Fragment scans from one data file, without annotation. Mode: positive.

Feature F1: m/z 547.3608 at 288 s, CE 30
# mass	Height
81.070	2
89.060	5
104.107	5
133.086	2
147.077	8
157.084	100
158.087	4
188.071	4
249.061	3
262.253	12
263.257	2
264.269	6
280.264	3
288.119	7
301.142	4
308.295	5
413.266	32
414.270	4
487.281	3
528.514	9
529.518	6
530.530	2

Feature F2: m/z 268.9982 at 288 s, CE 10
# mass	Height
80.948	1
118.086	1
151.063	3
152.070	2
178.229	1
203.903	3
206.997	1
221.913	1
225.008	4
227.905	1
227.993	1
229.002	1
244.964	2
245.008	1
245.875	1
246.002	5
247.013	1
250.039	2
250.987	23
251.201	1
251.995	4
268.998	100

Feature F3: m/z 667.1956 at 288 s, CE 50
# mass	Height
117.058	80
118.061	10
130.065	27
132.081	22
146.060	4
159.092	8
170.060	6
174.000	10
188.016	100
189.019	7
204.011	10
205.019	12
208.028	4
214.019	71
215.027	53
216.011	5
231.022	25
233.038	12
243.046	5
259.017	10
261.055	5
277.027	27

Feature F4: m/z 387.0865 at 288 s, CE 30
# mass	Height
57.070	5
80.948	3
84.960	19
90.976	2
97.065	4
102.970	4
109.065	2
120.981	2
134.060	16
196.112	2
208.028	7
218.012	6
226.039	6
236.023	100
237.027	5
254.033	51
255.037	2
274.159	1
308.237	2
319.976	3
337.986	2
358.078	1

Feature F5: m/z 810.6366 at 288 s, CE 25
# mass	Height
84.081	6
129.102	58
130.105	4
223.108	15
251.102	6
379.197	5
510.237	7
581.276	3
629.001	7
629.335	6
748.113	12
748.363	19
748.613	13
748.864	9
782.054	3
782.388	4
806.068	4
806.136	4
806.386	10
806.635	6
806.883	6
810.637	100

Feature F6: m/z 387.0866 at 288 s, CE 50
# mass	Height
56.964	8
57.069	7
80.947	3
81.069	4
84.959	100
97.064	7
102.969	32
105.069	3
109.064	9
110.071	4
120.980	19
130.064	2
134.059	51
135.062	3
138.990	3
208.027	32
218.012	12
226.038	28
236.022	12
254.033	5
263.985	3
281.996	3

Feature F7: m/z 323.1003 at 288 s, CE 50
# mass	Height
55.053	5
56.964	41
70.064	9
80.947	14
81.069	6
84.959	17
98.975	6
102.969	5
108.080	7
110.059	8
116.985	8
130.064	5
134.059	12
134.096	5
134.995	7
146.996	5
165.069	13
176.938	4
189.043	7
192.080	100
208.028	12
226.038	10

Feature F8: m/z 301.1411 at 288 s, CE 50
# mass	Height
51.939	20
55.933	14
56.964	59
70.064	16
72.080	20
74.930	33
84.959	100
86.095	24
102.969	32
106.064	15
120.980	19
131.973	15
147.912	13
165.923	24
176.938	22
178.892	17
180.887	37
192.914	14
198.898	13
200.892	14
208.883	51
226.893	92

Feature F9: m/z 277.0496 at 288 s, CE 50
# mass	Height
55.934	3
56.965	20
58.960	1
84.960	100
102.970	26
111.044	1
120.981	14
121.040	2
134.060	23
138.991	2
163.885	2
167.001	1
169.933	1
176.938	1
181.896	1
185.012	2
190.018	2
208.028	8
226.039	10
228.018	1

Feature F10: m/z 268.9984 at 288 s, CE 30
# mass	Height
56.965	12
80.948	17
84.960	28
109.052	50
117.057	16
131.974	19
134.060	22
151.062	14
151.992	42
154.008	29
164.987	34
179.003	43
180.982	23
182.997	23
183.982	22
197.013	31
206.998	79
208.028	20
208.977	17
224.000	11
225.008	100
226.039	14

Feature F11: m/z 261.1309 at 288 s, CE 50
# mass	Height
55.054	8
55.934	10
56.965	100
67.054	7
70.065	11
79.054	7
84.081	21
84.960	36
91.054	14
93.070	8
102.970	11
116.986	7
120.081	9
121.017	7
130.065	21
146.060	7
165.923	8
174.023	8
192.033	29
206.049	17
215.049	12
233.059	9

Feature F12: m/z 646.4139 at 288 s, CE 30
# mass	Height
154.086	82
171.113	68
172.097	5
188.139	12
196.144	5
197.128	12
214.155	9
215.139	62
232.165	18
245.150	5
262.176	27
306.202	26
323.207	8
341.218	92
342.221	6
367.234	16
385.244	100
386.247	12
432.281	38
433.284	4
476.308	35
646.414	10

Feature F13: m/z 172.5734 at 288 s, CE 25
# mass	Height
107.951	14
117.057	26
118.065	20
126.091	11
128.050	12
129.057	38
130.065	40
130.967	26
131.060	18
135.057	13
136.065	43
137.055	20
138.063	24
141.057	31
142.065	15
143.064	37
145.076	100
146.060	100
150.063	18
156.044	26
158.084	22
171.055	15

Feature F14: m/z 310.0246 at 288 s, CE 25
# mass	Height
109.052	3
151.063	7
154.008	6
164.987	2
179.003	5
197.013	12
206.998	22
208.977	11
222.993	4
224.001	2
225.008	59
226.012	3
226.988	4
240.019	4
241.003	3
243.019	4
250.988	25
268.998	100
270.001	7
282.030	5
286.920	3
287.009	27

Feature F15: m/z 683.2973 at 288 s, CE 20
# mass	Height
227.079	1
249.061	2
339.163	1
639.260	1
666.269	3
683.296	100

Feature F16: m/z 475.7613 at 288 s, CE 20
# mass	Height
86.095	17
120.064	49
159.111	100
160.115	6
187.106	88
188.110	6
216.097	14
233.148	10
249.060	13
274.139	10
359.689	8
373.705	25
374.204	11
382.710	45
383.212	16
383.713	5
402.234	12
402.735	5
448.276	8
466.755	37
467.258	15
475.761	27

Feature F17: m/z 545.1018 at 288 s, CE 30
# mass	Height
132.081	22
154.086	1
172.943	1
188.070	1
209.938	1
227.949	2
243.044	2
261.055	9
295.990	20
296.993	1
298.005	2
314.000	15
323.985	21
324.988	1
341.011	100
341.995	29
342.015	5
342.998	2
359.022	16

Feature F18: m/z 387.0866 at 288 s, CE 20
# mass	Height
80.948	1
84.960	1
90.977	2
97.064	1
152.071	1
236.023	100
237.026	5
254.033	49
255.037	2
319.975	2
337.986	1
340.926	1

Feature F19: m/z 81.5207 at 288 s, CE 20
# mass	Height
53.039	5
54.034	1
55.054	2
56.965	100
67.042	1
74.976	1
79.018	5
79.054	3

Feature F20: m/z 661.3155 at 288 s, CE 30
# mass	Height
84.044	7
86.096	27
87.055	9
102.055	18
130.050	18
147.076	100
171.076	8
187.071	11
188.103	19
198.087	22
199.071	11
216.098	58
231.098	6
260.160	21
284.160	6
288.119	14
317.182	6
327.130	15
345.140	8
384.151	22
385.135	15
402.162	25

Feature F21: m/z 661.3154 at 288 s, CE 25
# mass	Height
86.096	12
102.055	14
130.050	9
147.076	100
188.103	11
198.087	16
216.098	67
260.160	30
288.119	9
300.155	7
317.182	18
327.130	18
345.140	12
384.151	24
385.135	18
402.162	53
428.214	6
446.224	14
470.224	8
487.251	18
497.235	14
515.246	12

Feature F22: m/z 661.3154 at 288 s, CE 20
# mass	Height
102.055	11
147.076	100
198.087	14
216.098	91
260.160	47
300.155	9
317.182	61
327.130	19
345.140	26
384.151	22
385.135	18
402.162	94
428.214	15
446.224	56
470.224	11
487.251	53
497.235	50
498.217	21
515.246	87
516.249	9
643.305	11
661.315	47

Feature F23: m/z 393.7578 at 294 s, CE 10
# mass	Height
393.156	1
393.758	100

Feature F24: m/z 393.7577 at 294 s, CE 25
# mass	Height
154.086	40
171.113	11
172.097	51
189.123	9
197.128	13
214.155	5
215.139	50
232.166	10
269.173	9
278.179	5
290.694	8
299.700	32
300.201	9
321.220	15
321.722	4
342.203	10
363.232	11
384.261	8
384.753	18
385.245	20
385.746	7
393.758	100

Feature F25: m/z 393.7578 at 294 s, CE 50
# mass	Height
82.065	3
110.060	4
110.096	5
126.091	4
136.076	2
144.102	1
153.102	11
154.086	100
155.089	7
171.113	16
172.097	14
184.121	9
196.145	16
197.129	18
198.132	2
214.155	5
215.139	5
239.187	2
240.171	1
257.197	1
367.233	1
384.261	1

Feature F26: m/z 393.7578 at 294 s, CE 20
# mass	Height
154.086	3
171.113	1
172.097	6
189.123	2
197.129	1
215.139	7
216.143	1
232.166	2
290.695	1
299.700	5
300.201	1
321.221	2
321.722	1
329.734	1
342.203	2
363.232	3
363.733	1
384.262	1
384.753	7
385.246	7
385.746	2
393.758	100

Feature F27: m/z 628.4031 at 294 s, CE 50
# mass	Height
56.049	1
82.065	2
100.076	10
110.060	2
110.096	6
118.086	4
126.091	3
136.076	2
153.102	12
154.086	100
155.089	4
171.113	23
172.097	5
196.145	15
197.128	21
198.132	1
214.155	3
215.139	2
227.139	3
245.150	2
366.250	2
367.233	1

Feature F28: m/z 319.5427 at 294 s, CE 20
# mass	Height
154.086	43
171.113	6
172.097	100
173.100	8
184.121	23
189.124	11
193.126	11
196.145	6
214.155	10
256.838	7
265.182	5
265.844	6
269.174	10
271.185	30
278.179	70
290.694	5
296.863	12
300.835	7
303.113	9
307.864	6
313.868	24
314.202	12

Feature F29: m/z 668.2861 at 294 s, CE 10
# mass	Height
668.286	100

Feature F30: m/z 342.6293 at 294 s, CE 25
# mass	Height
84.045	10
86.097	7
90.055	3
101.071	5
102.055	11
130.050	2
147.077	5
173.107	4
197.129	7
215.139	3
225.123	3
270.086	3
278.108	48
283.100	4
289.100	3
298.105	100
299.098	10
301.141	8
307.111	34
314.066	6
325.111	28
334.120	41

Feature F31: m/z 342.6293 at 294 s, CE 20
# mass	Height
84.045	3
86.097	2
90.055	2
101.071	3
102.055	5
147.077	2
173.107	3
197.128	2
215.139	2
225.124	1
278.108	48
283.100	1
289.100	1
298.105	66
299.098	5
301.141	11
302.144	2
307.111	42
314.066	1
325.111	36
334.124	100
335.118	4

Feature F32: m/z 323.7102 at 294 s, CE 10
# mass	Height
171.113	2
172.097	1
251.173	3
293.184	1
314.705	14
315.207	4
315.708	1
323.710	100

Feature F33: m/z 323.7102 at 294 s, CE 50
# mass	Height
55.054	2
82.065	8
83.049	2
92.071	2
99.068	7
100.076	3
110.060	7
110.096	6
118.086	14
126.091	6
136.076	3
153.102	26
154.086	100
155.089	6
171.113	10
172.097	5
175.115	3
184.121	13
196.145	29
197.128	14
197.148	3
214.155	5

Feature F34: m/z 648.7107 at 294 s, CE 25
# mass	Height
102.054	6
129.102	25
223.107	17
251.102	5
572.538	5
572.788	7
586.793	10
587.043	11
587.294	4
598.691	11
598.892	14
599.092	14
599.293	7
604.552	7
604.803	9
629.003	4
645.108	15
645.309	25
645.509	22
645.710	15
645.910	10
648.710	100

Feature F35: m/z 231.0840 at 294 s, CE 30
# mass	Height
55.935	1
56.965	5
70.065	2
72.081	2
84.960	5
86.096	4
98.096	1
102.970	1
114.971	8
116.986	1
134.997	1
135.008	1
149.012	1
153.956	1
161.012	1
161.961	1
173.078	7
179.971	3
181.072	2
185.096	6
189.043	1
231.084	100

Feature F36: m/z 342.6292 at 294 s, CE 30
# mass	Height
84.045	35
86.097	27
90.055	9
101.071	10
102.055	29
110.072	6
130.050	6
147.077	7
173.107	7
197.128	14
208.097	5
225.123	6
247.084	11
270.086	13
278.108	37
298.105	100
299.098	14
301.141	7
307.111	17
314.066	18
325.111	13
334.116	16

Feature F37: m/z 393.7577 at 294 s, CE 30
# mass	Height
154.086	100
155.090	7
171.113	20
172.097	75
173.100	6
189.124	8
196.145	8
197.128	29
214.155	13
215.139	60
232.166	10
269.173	21
290.694	13
299.700	22
300.201	6
321.220	10
342.202	11
366.250	5
367.234	9
384.261	16
385.242	7
393.758	13

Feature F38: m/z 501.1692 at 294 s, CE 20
# mass	Height
298.089	1
429.148	1
501.169	100

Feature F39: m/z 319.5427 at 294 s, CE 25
# mass	Height
154.086	79
155.089	6
171.113	10
172.097	100
173.100	8
184.121	29
189.123	9
193.126	7
196.145	17
197.128	8
213.171	3
214.155	15
231.182	5
256.837	4
257.197	4
269.173	11
271.185	10
278.179	32
290.694	7
296.864	4
299.208	6
303.113	4

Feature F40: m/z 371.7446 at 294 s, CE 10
# mass	Height
274.882	1
363.232	2
371.745	100

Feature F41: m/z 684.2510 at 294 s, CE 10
# mass	Height
683.295	1
684.251	100

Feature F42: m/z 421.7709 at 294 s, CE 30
# mass	Height
118.086	4
154.086	85
155.089	6
171.113	12
172.097	40
197.128	38
214.155	4
215.139	100
216.143	8
245.150	5
269.173	34
288.192	4
300.835	6
306.203	25
314.705	5
318.845	3
324.192	3
327.713	13
328.214	4
367.233	6
412.766	4
421.771	19

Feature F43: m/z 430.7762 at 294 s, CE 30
# mass	Height
154.086	100
155.089	7
171.113	12
172.097	29
189.123	6
194.925	8
196.145	9
197.128	37
214.155	8
215.139	66
216.143	6
273.186	6
288.192	10
288.930	7
305.218	6
306.203	10
324.192	7
332.920	9
342.202	37
358.239	6
428.287	7
430.776	7

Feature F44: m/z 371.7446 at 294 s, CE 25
# mass	Height
154.086	40
171.113	26
172.097	22
189.123	7
214.155	4
269.173	31
274.882	6
278.178	14
290.202	5
290.694	12
299.207	13
299.709	4
342.202	14
354.226	13
354.718	8
362.740	12
363.231	100
363.733	35
364.234	6
366.250	5
367.233	5
371.745	35

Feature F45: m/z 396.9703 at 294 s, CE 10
# mass	Height
392.467	2
392.719	3
396.970	100

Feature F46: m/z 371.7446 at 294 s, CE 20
# mass	Height
154.086	7
171.113	7
172.097	3
189.123	2
269.173	6
274.882	4
278.178	6
290.202	1
290.694	2
292.892	2
299.208	7
299.709	2
342.202	7
354.226	5
354.719	2
359.229	2
362.740	13
363.232	87
363.733	31
364.234	5
367.233	1
371.745	100

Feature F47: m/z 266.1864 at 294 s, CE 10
# mass	Height
120.081	2
203.023	4
220.181	1
221.033	3
226.039	3
244.049	1
247.242	1
266.186	100

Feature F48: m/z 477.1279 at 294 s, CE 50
# mass	Height
56.965	2
70.065	3
84.045	5
84.081	2
86.097	4
98.060	2
98.097	2
110.071	1
129.102	2
141.022	2
154.086	2
159.033	9
167.002	2
172.097	4
177.044	3
185.012	26
186.016	1
203.023	100
204.026	5
220.049	1
221.033	53
222.037	3

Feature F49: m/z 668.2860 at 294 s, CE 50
# mass	Height
123.053	12
169.059	16
179.043	36
236.137	21
247.105	34
264.132	19
282.143	32
347.169	10
348.153	16
355.122	20
365.180	100
376.148	10
393.174	27
394.157	13
411.185	45
468.206	76
476.211	14
477.194	17
494.222	31
540.227	9
579.238	10
597.249	12

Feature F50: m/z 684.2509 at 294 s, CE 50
# mass	Height
185.023	25
203.034	56
221.045	20
223.039	11
252.066	10
253.086	12
268.060	19
269.045	11
270.076	23
271.097	33
296.055	36
298.108	44
299.092	16
314.066	38
316.118	41
347.139	10
364.118	18
365.149	14
381.145	100
391.129	24
392.111	10
409.139	67

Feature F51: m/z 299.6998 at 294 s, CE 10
# mass	Height
154.086	1
172.097	4
206.143	2
269.173	10
276.076	1
290.694	22
291.196	5
291.698	1
299.700	100

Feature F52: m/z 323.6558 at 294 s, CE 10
# mass	Height
84.044	3
90.055	100
101.071	12
129.066	3
147.077	71
148.080	3
197.128	8
225.123	13
241.082	5
258.108	27
270.127	10
276.119	11
279.132	8
280.093	4
297.133	9
298.104	8
300.989	6
305.247	3
306.136	11
315.130	8
315.151	4
323.655	7

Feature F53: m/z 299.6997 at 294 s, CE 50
# mass	Height
55.054	5
62.060	10
70.065	3
82.065	12
83.049	5
99.068	20
100.076	4
110.060	9
110.096	13
126.091	11
144.102	7
153.102	68
154.086	100
155.090	6
171.113	5
172.097	4
175.115	30
179.118	4
195.161	4
196.145	34
197.128	29
214.155	17

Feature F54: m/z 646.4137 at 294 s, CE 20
# mass	Height
154.086	2
171.113	4
215.139	7
262.176	12
287.237	1
306.202	13
341.218	26
341.305	1
342.221	1
385.245	38
386.247	3
432.281	23
433.285	2
476.308	21
477.310	1
646.414	100

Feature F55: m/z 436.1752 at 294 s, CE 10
# mass	Height
88.037	1
147.075	1
203.065	1
231.060	6
232.064	1
284.134	2
346.087	3
413.178	4
414.180	1
418.164	1
427.169	7
427.671	3
428.171	1
436.175	100

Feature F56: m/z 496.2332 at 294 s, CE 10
# mass	Height
495.315	1
496.233	100
496.341	1

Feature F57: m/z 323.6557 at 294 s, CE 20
# mass	Height
62.982	13
84.045	27
86.097	10
90.055	100
101.071	42
102.055	17
129.066	7
147.077	50
187.071	6
197.128	23
209.129	5
215.139	8
225.123	18
240.098	8
241.082	14
242.150	8
243.134	5
258.108	22
280.093	8
297.119	8
298.103	16
315.130	10

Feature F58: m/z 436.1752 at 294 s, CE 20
# mass	Height
86.095	13
88.038	40
147.075	13
185.054	44
203.065	69
231.060	100
232.064	7
262.951	8
267.108	10
274.103	5
284.134	36
328.077	7
346.087	55
347.091	7
378.661	5
395.168	17
413.178	52
414.181	9
418.164	6
418.657	9
427.169	12
436.175	17

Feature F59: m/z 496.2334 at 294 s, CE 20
# mass	Height
104.105	1
110.069	1
184.072	1
201.122	2
229.117	2
317.655	2
369.188	1
373.172	1
382.177	2
423.696	2
424.197	1
437.693	6
438.194	2
438.720	2
439.221	1
446.699	3
447.200	1
477.822	1
487.227	3
487.723	3
488.224	1
496.233	100

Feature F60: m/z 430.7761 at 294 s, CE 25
# mass	Height
154.086	44
171.113	8
172.097	19
189.123	6
197.006	6
197.128	18
215.139	78
216.143	6
273.187	7
288.930	7
306.203	13
332.920	22
336.718	13
342.202	54
343.206	8
350.930	5
358.239	13
400.250	6
421.771	12
422.268	7
428.287	10
430.776	100

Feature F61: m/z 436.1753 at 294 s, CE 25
# mass	Height
86.095	24
88.038	77
110.070	24
147.075	22
159.075	11
185.055	100
186.058	7
203.065	98
231.060	95
232.064	7
249.097	18
262.951	14
267.108	26
274.103	7
284.135	73
285.138	7
328.077	8
346.088	45
380.193	9
395.168	31
413.178	44
414.181	8

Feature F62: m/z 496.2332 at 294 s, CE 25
# mass	Height
72.079	4
110.069	13
184.072	4
201.122	19
229.117	11
255.144	3
317.655	13
318.157	4
369.187	5
373.172	6
382.177	10
423.696	20
424.197	8
437.693	19
438.194	7
438.721	6
446.698	10
447.200	4
480.219	3
487.228	7
487.722	7
496.233	100

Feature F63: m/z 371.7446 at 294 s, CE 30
# mass	Height
153.102	8
154.086	100
155.090	7
171.113	40
172.097	31
184.121	10
189.123	9
196.145	9
197.128	8
214.155	13
269.173	44
281.689	10
290.202	9
290.694	25
291.196	7
299.208	12
342.202	27
354.226	11
363.231	30
363.733	11
366.250	13
367.233	13

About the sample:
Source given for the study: Homo sapiens
Title: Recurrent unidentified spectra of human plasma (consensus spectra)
